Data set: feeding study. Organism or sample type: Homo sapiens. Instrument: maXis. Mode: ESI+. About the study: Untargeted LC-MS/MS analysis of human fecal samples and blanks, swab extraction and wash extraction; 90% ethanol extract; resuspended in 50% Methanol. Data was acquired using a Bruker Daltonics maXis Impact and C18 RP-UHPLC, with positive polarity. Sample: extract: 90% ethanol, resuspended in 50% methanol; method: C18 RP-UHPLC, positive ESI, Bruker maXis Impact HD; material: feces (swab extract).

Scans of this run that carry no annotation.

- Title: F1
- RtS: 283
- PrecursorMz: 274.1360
m/z,Height (%)
189.049,100
112.072,98
86.093,96
123.040,85
131.045,76
149.055,69
168.134,54
133.061,33
147.077,33
153.013,28
147.040,28
161.055,24
115.051,22
103.049,20
119.080,18
69.068,17
107.046,16
274.138,15
171.037,15
105.065,12
190.052,12
109.060,10
91.052,9
99.041,7
123.076,7
159.111,7
152.101,7
193.079,7

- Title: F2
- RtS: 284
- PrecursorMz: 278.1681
m/z,Height (%)
86.094,100
168.134,75
278.168,70
112.072,67
149.055,63
131.045,51
123.040,41
147.077,17
193.081,16
69.068,14
133.061,12
103.051,7
169.136,7
119.081,7
260.156,7
113.076,6
84.078,5
107.046,5
150.060,4
129.067,4
91.052,4
132.049,3
124.044,3
165.088,3
148.082,3
154.117,3
105.069,3
194.083,3

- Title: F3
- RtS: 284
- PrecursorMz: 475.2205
m/z,Height (%)
380.322,100
398.333,35
185.091,27
381.325,19
249.104,19
397.189,14
199.106,13
245.110,13
351.187,10
379.180,8
95.046,8
333.175,7
147.077,7
173.092,7
399.335,7
223.105,7
237.120,7
159.076,7
171.075,6
133.098,6
157.097,6
119.082,6
187.105,6
361.170,6
231.096,5
123.040,5
255.128,5
109.062,5

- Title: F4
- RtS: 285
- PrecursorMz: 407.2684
m/z,Height (%)
353.239,100
307.236,50
371.248,36
213.158,35
325.245,30
243.132,28
197.127,27
335.229,26
354.244,23
159.112,23
157.096,23
199.142,22
166.084,20
173.126,19
147.114,18
211.140,17
123.077,16
105.065,15
227.136,15
145.098,14
301.149,13
187.143,13
245.148,12
343.151,12
95.086,12
137.091,11
225.156,11
251.174,11

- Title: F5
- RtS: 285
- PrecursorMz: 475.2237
m/z,Height (%)
380.325,100
398.336,31
185.093,23
381.326,21
249.106,17
199.108,13
157.098,10
123.040,9
351.185,9
173.094,9
227.104,9
159.074,8
95.047,8
397.191,8
343.158,8
382.339,8
171.113,7
399.342,7
97.063,7
245.113,7
105.067,7
209.082,6
171.079,6
187.105,6
121.098,6
143.083,6
107.082,6
139.072,6

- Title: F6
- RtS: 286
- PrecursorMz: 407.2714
m/z,Height (%)
353.242,100
213.159,87
325.246,48
371.250,47
157.097,40
147.116,33
307.239,33
145.097,32
227.139,31
199.144,31
335.229,29
197.129,28
171.114,25
159.113,25
301.148,22
131.082,21
133.098,21
143.081,21
354.242,20
107.082,20
185.127,20
211.145,20
259.164,20
119.083,18
123.080,17
295.146,17
223.142,17
223.095,17

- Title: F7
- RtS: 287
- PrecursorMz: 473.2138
m/z,Height (%)
301.152,100
302.155,36
209.078,27
123.078,22
161.129,22
95.047,21
273.219,20
173.096,19
171.078,19
235.108,18
249.109,17
121.099,17
166.084,17
197.078,16
355.256,16
123.040,15
147.115,15
109.064,15
137.056,14
149.095,14
171.113,13
343.163,13
185.095,13
271.121,13
267.115,13
177.089,13
135.079,13
119.087,12

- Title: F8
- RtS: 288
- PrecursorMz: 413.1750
m/z,Height (%)
209.074,100
123.041,76
123.079,72
197.131,51
228.104,46
290.100,44
251.085,43
121.099,39
166.083,37
93.068,36
223.091,35
157.099,35
107.085,34
142.937,33
175.111,32
147.078,29
149.090,28
125.020,28
105.068,28
135.079,28
255.116,28
132.008,27
173.131,27
193.079,26
163.111,26
119.085,26
124.073,25
137.098,25

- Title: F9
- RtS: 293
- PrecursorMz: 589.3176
m/z,Height (%)
464.231,100
466.245,90
465.237,82
589.317,29
299.147,27
348.217,25
406.223,22
421.247,21
467.249,19
392.208,15
346.201,14
405.216,9
447.227,8
333.193,8
422.251,7
349.220,7
407.227,6
301.163,5
300.150,5
393.211,4
347.204,4
448.233,3
468.252,3
343.176,2
334.197,2
420.239,2
571.309,2
450.214,2

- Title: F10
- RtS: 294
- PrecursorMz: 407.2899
m/z,Height (%)
353.257,100
325.261,87
213.169,66
371.268,63
199.154,58
351.241,52
145.104,51
335.243,47
369.251,42
307.250,41
211.154,40
197.137,40
243.144,39
159.121,37
147.120,36
161.136,31
209.138,29
245.160,26
157.105,25
185.137,25
323.245,24
354.260,24
227.148,23
305.235,23
121.104,22
107.088,22
173.138,20
171.120,19

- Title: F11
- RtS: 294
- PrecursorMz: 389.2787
m/z,Height (%)
355.272,100
353.256,59
161.136,43
147.120,41
159.121,38
145.105,37
227.149,34
371.268,33
133.104,30
335.248,30
213.169,28
185.136,26
199.154,25
229.164,24
135.120,23
119.089,21
107.089,21
211.153,21
93.072,20
173.138,19
131.090,18
261.192,18
245.160,17
337.259,17
105.072,16
157.104,16
309.265,15
175.117,15

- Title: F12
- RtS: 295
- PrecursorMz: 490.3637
m/z,Height (%)
430.341,100
273.227,46
490.362,35
431.345,31
412.329,28
383.303,26
255.217,17
472.353,14
161.135,14
261.115,11
413.330,9
274.230,8
384.305,8
473.356,6
165.095,6
179.111,5
147.120,5
121.067,5
355.271,5
432.348,5
133.088,4
395.269,4
209.082,4
145.102,4
178.127,4
89.061,4
251.129,3
159.119,3

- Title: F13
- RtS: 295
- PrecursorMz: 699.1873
m/z,Height (%)
133.089,100
89.061,57
177.116,47
124.084,37
102.069,28
697.414,24
146.098,24
87.046,20
166.093,17
209.083,15
221.142,14
211.097,14
80.056,13
144.079,13
280.124,12
73.030,12
131.072,11
387.211,11
385.188,11
369.199,10
188.108,10
117.093,8
155.102,8
295.160,8
137.062,7
210.121,7
97.065,7
353.242,7

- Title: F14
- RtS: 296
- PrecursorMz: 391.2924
m/z,Height (%)
355.271,100
353.255,53
133.103,36
145.103,36
147.120,35
161.136,33
119.087,33
371.267,29
159.120,28
107.086,26
199.153,25
109.101,22
227.146,21
213.165,21
245.160,20
335.240,20
227.184,20
229.165,20
247.173,19
157.103,18
261.189,17
225.169,16
356.278,15
149.100,15
166.090,15
354.261,14
187.153,14
337.263,14

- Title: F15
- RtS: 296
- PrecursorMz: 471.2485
m/z,Height (%)
309.264,100
355.274,59
407.234,53
215.184,43
145.104,43
261.115,43
408.202,41
147.120,40
337.259,34
310.267,31
161.136,28
199.152,26
133.104,26
119.087,25
149.136,24
159.121,24
468.223,21
201.168,21
107.088,19
356.276,18
121.103,17
209.084,16
271.117,16
181.087,15
255.215,14
409.205,14
267.126,14
469.226,14

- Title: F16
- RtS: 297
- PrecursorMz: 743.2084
m/z,Height (%)
133.088,100
89.061,65
177.114,52
124.082,37
102.069,29
166.092,26
87.045,18
146.096,17
144.080,16
80.056,15
210.119,15
155.101,12
188.105,12
221.142,12
168.109,11
741.419,10
131.072,10
232.134,9
113.060,8
507.242,8
199.128,7
178.119,6
208.100,6
117.093,6
385.191,6
175.098,6
212.136,5
195.105,5

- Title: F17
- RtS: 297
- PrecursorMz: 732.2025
m/z,Height (%)
133.088,100
177.114,50
89.061,48
318.139,40
146.096,28
102.069,26
343.169,24
300.127,21
124.082,18
144.078,16
591.330,16
209.080,16
166.093,15
155.102,13
592.326,13
188.105,13
113.061,12
221.143,11
168.108,11
73.030,11
443.224,10
137.060,9
261.109,8
593.342,8
232.134,8
87.043,7
341.164,7
139.077,7

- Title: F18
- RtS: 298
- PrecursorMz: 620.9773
m/z,Height (%)
133.086,100
89.060,78
177.113,41
102.068,40
124.080,35
73.028,23
540.009,19
80.055,17
146.094,16
87.044,15
144.077,11
166.091,10
131.070,9
155.099,9
221.139,9
477.991,8
134.090,7
558.017,7
168.107,6
261.111,6
393.972,6
188.105,5
117.091,5
137.061,5
475.997,4
90.063,4
613.344,4
115.075,4

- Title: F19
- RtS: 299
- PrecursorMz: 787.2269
m/z,Height (%)
133.087,100
89.060,51
177.113,46
124.080,29
102.067,22
144.077,17
221.140,14
188.106,14
166.089,10
155.099,10
73.029,10
209.079,10
232.128,9
87.045,9
146.094,9
131.070,9
113.060,8
265.162,8
134.090,8
111.078,7
80.055,7
199.125,7
175.098,6
121.099,6
289.162,6
385.181,6
197.080,5
283.115,5

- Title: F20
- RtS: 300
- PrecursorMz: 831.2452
m/z,Height (%)
133.084,100
89.059,81
177.111,74
124.080,39
102.066,32
166.088,27
144.076,26
87.044,26
146.093,18
221.136,18
155.099,17
232.128,16
188.102,15
210.115,15
80.054,13
175.093,12
115.073,11
131.070,11
73.028,11
117.091,10
137.058,10
123.041,8
168.106,8
134.088,8
211.095,8
113.059,7
199.122,7
276.156,7

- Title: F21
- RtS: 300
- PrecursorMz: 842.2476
m/z,Height (%)
133.085,100
89.059,60
177.111,54
124.079,33
146.093,23
166.090,20
87.043,20
144.075,20
188.103,16
221.136,15
102.067,14
168.104,12
175.093,11
232.127,11
155.099,10
254.141,10
123.040,9
455.208,9
134.087,8
431.272,8
210.117,8
385.182,7
80.054,7
178.115,7
117.089,6
199.126,6
355.270,6
265.159,6

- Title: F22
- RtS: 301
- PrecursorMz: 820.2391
m/z,Height (%)
355.262,100
373.272,87
356.265,27
374.276,26
337.251,10
133.084,5
247.168,5
375.278,4
357.268,4
338.255,3
245.152,3
89.060,3
177.112,2
391.282,2
319.242,2
161.132,2
259.169,2
261.186,2
213.163,1
211.147,1
124.080,1
392.285,1
147.115,1
155.098,1
102.067,1
229.157,1
159.114,1

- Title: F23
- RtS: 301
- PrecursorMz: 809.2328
m/z,Height (%)
133.085,100
89.059,44
283.241,40
177.110,40
355.261,37
373.271,32
123.078,27
146.094,26
166.088,25
124.081,24
102.067,22
399.190,22
155.100,22
343.165,19
401.174,17
144.075,17
403.196,17
345.058,17
221.136,16
301.251,16
188.100,15
87.043,15
117.091,15
807.401,14
267.115,14
209.076,14
123.041,14
337.248,12

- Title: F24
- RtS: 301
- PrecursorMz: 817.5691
m/z,Height (%)
355.257,100
373.268,84
356.260,27
374.270,25
337.248,12
247.166,6
357.262,4
245.150,4
319.237,3
338.251,3
133.083,3
375.273,3
391.280,2
261.182,2
159.114,2
259.165,2
195.134,2
147.114,1
177.109,1
221.150,1
161.129,1
207.133,1
235.165,1
213.160,1
102.065,1
229.155,1

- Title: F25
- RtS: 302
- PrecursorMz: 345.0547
m/z,Height (%)
330.032,100
345.055,55
331.034,13
329.022,7
302.039,7
137.021,6
273.033,6
256.034,6
301.034,3
332.038,2
284.026,2
300.023,2
244.032,2
274.039,2
257.041,2
272.031,2
123.077,2
245.040,2
228.042,1
285.034,1
165.015,1
259.023,1
97.062,1

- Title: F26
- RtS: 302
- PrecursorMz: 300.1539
m/z,Height (%)
169.062,100
141.067,60
215.066,32
197.056,27
187.072,18
243.145,15
131.046,14
170.065,11
112.073,8
142.070,6
138.089,6
149.057,6
103.053,5
173.057,4
164.104,4
216.071,3
300.156,3
147.041,3
198.060,3
152.104,3
115.052,3
123.042,2
151.096,2
215.113,2
159.078,2
86.094,2
230.137,2
132.050,2

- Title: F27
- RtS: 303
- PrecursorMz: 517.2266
m/z,Height (%)
185.090,100
245.109,57
351.185,53
199.105,45
379.179,37
173.091,37
237.119,37
333.174,36
283.124,36
397.188,36
223.104,34
361.170,30
171.111,30
249.118,29
95.046,29
159.075,29
145.060,28
227.100,28
187.104,27
251.134,27
217.078,26
263.134,25
421.186,25
157.096,25
171.074,24
147.076,23
177.086,23
231.095,23

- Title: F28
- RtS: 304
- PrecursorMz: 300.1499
m/z,Height (%)
169.059,100
141.065,57
215.063,27
197.053,23
187.069,16
243.141,15
112.072,14
131.045,12
123.040,11
170.063,9
138.087,9
149.054,8
164.101,6
142.068,5
103.050,5
173.054,4
152.103,3
215.110,3
300.149,3
179.123,3
230.133,3
147.038,2
151.095,2
198.053,2
115.050,2
175.070,2
198.121,2
180.131,2

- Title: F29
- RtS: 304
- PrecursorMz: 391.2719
m/z,Height (%)
353.236,100
335.226,79
317.215,33
145.096,31
157.096,30
371.246,28
133.097,26
147.112,25
245.146,25
354.239,24
197.126,23
225.156,23
227.135,23
159.111,23
209.126,22
143.081,22
199.141,22
211.141,21
336.230,21
183.111,20
235.140,20
253.151,19
105.066,18
355.249,17
243.130,17
185.127,16
175.106,16
119.082,16

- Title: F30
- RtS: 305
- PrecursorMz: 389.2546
m/z,Height (%)
353.235,100
335.225,83
317.216,32
197.126,31
157.095,30
227.135,30
225.156,29
243.130,28
133.096,27
354.239,27
211.140,26
199.141,26
145.096,26
209.124,25
245.145,25
371.246,25
159.111,23
143.080,22
183.111,22
185.126,20
147.112,19
235.140,19
105.066,18
271.160,18
175.105,17
119.081,16
336.229,16
169.096,16

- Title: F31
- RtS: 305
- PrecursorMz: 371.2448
m/z,Height (%)
353.235,100
147.112,49
145.095,47
211.140,44
159.112,43
335.224,42
197.125,40
355.252,38
243.130,38
133.096,37
199.141,32
119.081,31
185.125,28
169.095,28
213.156,26
157.096,26
143.081,25
93.065,22
225.154,22
227.135,21
131.082,20
371.244,19
247.161,19
173.126,19
183.111,19
171.110,19
209.124,18
105.066,18

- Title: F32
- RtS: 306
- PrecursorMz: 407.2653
m/z,Height (%)
353.235,100
243.129,84
307.231,69
213.156,48
335.225,36
197.125,29
199.141,23
354.238,23
145.096,21
147.111,21
371.246,20
159.110,18
225.155,18
157.095,17
308.235,17
171.111,15
211.141,15
245.144,14
244.134,13
231.166,13
119.081,12
185.126,12
227.135,12
161.126,11
271.160,11
325.241,11
183.110,10
133.096,10

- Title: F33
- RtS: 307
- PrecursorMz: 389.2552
m/z,Height (%)
353.235,100
335.225,55
243.130,45
307.232,35
197.126,33
227.136,32
157.095,29
317.214,28
143.081,27
199.141,27
145.095,26
159.111,26
123.075,25
133.096,24
211.141,23
225.156,23
213.156,23
105.066,23
169.097,22
171.111,21
354.238,21
245.143,20
209.127,19
235.139,19
147.112,19
173.127,18
225.120,17
336.229,16

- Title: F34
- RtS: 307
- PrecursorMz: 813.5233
m/z,Height (%)
353.236,100
389.257,55
371.244,35
354.239,28
407.264,24
123.036,22
372.247,20
390.261,16
307.234,16
335.227,14
243.131,12
355.248,11
137.053,10
197.070,10
408.268,9
343.160,9
169.079,9
123.078,8
443.212,8
209.071,8
397.168,8
455.207,8
456.207,7
97.062,7
295.148,7
383.181,7
425.200,7
166.084,7

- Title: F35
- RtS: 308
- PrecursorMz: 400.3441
m/z,Height (%)
400.344,100
398.327,20
123.076,2
123.038,1
137.090,1
99.040,1
161.125,1
95.083,1
147.113,1
119.081,1
173.125,1
107.082,1
97.061,1
197.071,1
171.112,1
145.096,1
109.098,1
98.091,1
113.056,1
156.087,1
197.127,1
273.218,1

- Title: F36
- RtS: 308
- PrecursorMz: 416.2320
m/z,Height (%)
230.112,100
242.113,78
288.117,59
184.109,56
224.102,28
270.107,20
158.095,14
414.326,13
228.190,12
243.115,12
231.115,9
147.111,9
216.099,9
119.082,8
107.083,7
123.076,7
289.119,7
121.097,7
294.126,7
131.081,6
271.196,6
166.083,6
123.037,6
381.303,6
225.106,6
159.115,6
253.187,5
157.093,5

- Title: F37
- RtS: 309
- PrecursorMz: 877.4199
m/z,Height (%)
877.419,100
629.276,67
630.276,21
753.340,11
357.262,10
353.236,8
255.111,7
754.354,7
631.285,7
407.266,7
123.037,7
875.399,6
389.258,6
97.059,6
267.115,5
459.201,5
197.069,5
425.208,5
283.111,4
464.200,4
627.254,4
237.099,4
443.205,4
271.116,4
371.242,4
413.167,4
427.178,4
223.087,4

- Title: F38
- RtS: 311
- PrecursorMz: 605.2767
m/z,Height (%)
289.146,100
166.082,56
480.113,25
168.096,22
271.137,19
148.070,19
290.150,18
468.196,18
197.071,14
273.112,14
150.086,13
123.076,12
299.130,12
273.151,11
123.038,11
229.128,11
464.200,10
137.053,10
293.179,9
291.158,9
255.111,8
223.088,8
478.211,8
301.144,8
287.130,7
272.138,7
469.204,7
211.087,7

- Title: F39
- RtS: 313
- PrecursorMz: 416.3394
m/z,Height (%)
416.339,100
273.213,15
398.331,14
161.127,14
255.204,10
295.134,6
399.332,5
166.081,4
147.111,4
258.144,4
256.205,3
274.212,2
162.132,2
159.111,2
230.117,2
126.125,2
212.141,2
123.075,2
145.095,2
114.087,1
199.143,1
93.066,1
133.096,1
124.109,1
107.084,1
173.126,1
119.081,1
135.113,1

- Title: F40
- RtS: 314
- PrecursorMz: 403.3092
m/z,Height (%)
385.298,100
145.098,52
213.156,36
253.186,35
159.113,34
133.096,33
161.129,26
95.083,26
400.347,26
199.142,23
401.346,23
173.128,23
119.081,22
147.113,21
215.172,20
239.172,20
227.173,19
107.083,19
367.292,19
171.111,18
105.066,18
157.096,18
121.097,17
187.140,17
109.098,16
349.279,16
386.304,15
254.193,15

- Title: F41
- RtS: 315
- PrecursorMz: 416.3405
m/z,Height (%)
416.340,100
161.128,22
398.330,21
273.213,17
255.203,15
147.112,6
295.138,5
274.218,5
399.329,5
159.111,4
258.145,4
123.077,3
107.082,3
145.096,3
97.063,3
133.098,3
260.084,3
95.081,3
135.111,3
109.099,3
121.098,3
256.207,3
215.171,2
105.067,2
111.077,2
173.126,2
114.087,2
137.093,2

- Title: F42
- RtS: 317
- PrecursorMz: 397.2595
m/z,Height (%)
397.260,100
123.075,27
209.071,24
135.113,20
357.263,19
358.273,13
93.066,13
237.099,13
123.037,12
133.097,12
161.129,10
193.078,10
109.062,9
201.161,9
159.113,9
111.077,8
247.166,8
149.126,8
95.083,8
185.125,8
173.129,8
97.062,7
309.138,7
107.083,7
195.094,7
123.114,7
163.069,7
167.098,7

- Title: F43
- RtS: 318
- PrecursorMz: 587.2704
m/z,Height (%)
299.131,100
587.271,76
300.134,19
343.155,10
355.252,7
181.079,7
462.106,6
301.141,6
123.076,5
209.072,5
123.038,5
211.089,4
431.268,4
197.071,4
255.112,4
464.207,4
585.259,4
465.207,3
237.102,3
267.111,3
329.149,3
281.123,3
271.105,3
195.092,3
463.120,3
255.143,3
341.146,3
251.117,3

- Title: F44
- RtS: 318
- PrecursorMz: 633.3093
m/z,Height (%)
355.253,100
587.269,71
299.130,63
508.229,54
588.274,30
465.238,21
509.234,21
373.265,19
480.200,18
356.257,17
447.228,16
431.267,11
300.135,11
510.236,8
223.089,8
445.214,7
452.203,7
123.036,7
483.247,6
337.247,6
481.205,6
462.190,6
123.078,6
197.073,6
227.123,6
463.213,5
245.147,5
179.100,5

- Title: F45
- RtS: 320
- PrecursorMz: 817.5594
m/z,Height (%)
355.254,100
373.263,57
356.257,28
374.267,16
337.244,4
357.260,3
245.147,2
375.270,2
391.274,2
319.234,2
338.247,1
213.158,1

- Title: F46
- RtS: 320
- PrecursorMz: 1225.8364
m/z,Height (%)
373.264,100
355.254,54
374.267,26
817.559,24
356.257,14
818.561,13
799.549,7
391.273,7
375.269,4
800.552,4
819.563,3
781.541,2
392.277,2
357.259,2
337.245,2
801.557,1

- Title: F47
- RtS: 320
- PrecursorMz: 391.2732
m/z,Height (%)
355.253,100
213.158,38
159.112,24
356.257,23
161.128,19
147.112,18
145.097,17
119.082,16
133.097,15
199.143,15
107.082,13
105.067,13
337.241,10
173.129,10
245.146,10
215.173,9
193.117,9
171.113,9
259.161,8
261.177,8
241.188,8
131.081,8
157.096,8
187.143,7
227.136,7
175.143,7
247.162,7
135.113,7

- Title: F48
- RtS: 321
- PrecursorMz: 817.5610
m/z,Height (%)
355.254,100
373.264,55
356.257,26
374.267,15
337.244,4
357.260,4
245.147,2
375.269,2
371.249,2
319.234,2
391.274,2
213.158,2
338.248,1
159.111,1

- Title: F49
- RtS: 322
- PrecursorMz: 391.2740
m/z,Height (%)
355.253,100
213.158,43
159.112,30
145.096,27
133.098,24
161.128,23
147.112,22
356.259,22
119.082,21
107.082,18
199.142,17
175.142,16
337.241,15
105.067,15
185.128,15
261.177,13
245.148,13
95.083,12
171.113,12
173.127,11
135.113,11
157.096,11
259.161,11
241.190,10
149.129,10
227.172,10
215.174,9
131.081,9

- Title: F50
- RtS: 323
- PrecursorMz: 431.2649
m/z,Height (%)
431.266,100
123.077,13
413.291,10
119.084,7
139.071,7
121.096,7
414.296,7
107.082,6
109.098,6
213.157,6
135.112,5
97.062,5
159.112,5
123.113,5
95.082,5
99.041,5
227.172,4
161.094,4
133.096,4
165.091,4
145.098,4
125.055,4
141.088,3
111.079,3
113.056,3
189.156,3
429.250,3
175.106,3

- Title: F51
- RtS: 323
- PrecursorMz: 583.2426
m/z,Height (%)
297.117,100
583.242,62
299.130,22
298.120,21
301.146,19
237.099,13
209.074,12
355.254,8
123.078,8
137.054,8
269.125,7
123.038,6
95.083,6
165.051,6
295.108,6
311.141,5
283.106,5
253.133,5
323.139,5
221.113,5
581.262,5
251.118,5
177.084,5
193.077,5
302.154,5
267.109,4
223.088,4
523.219,4
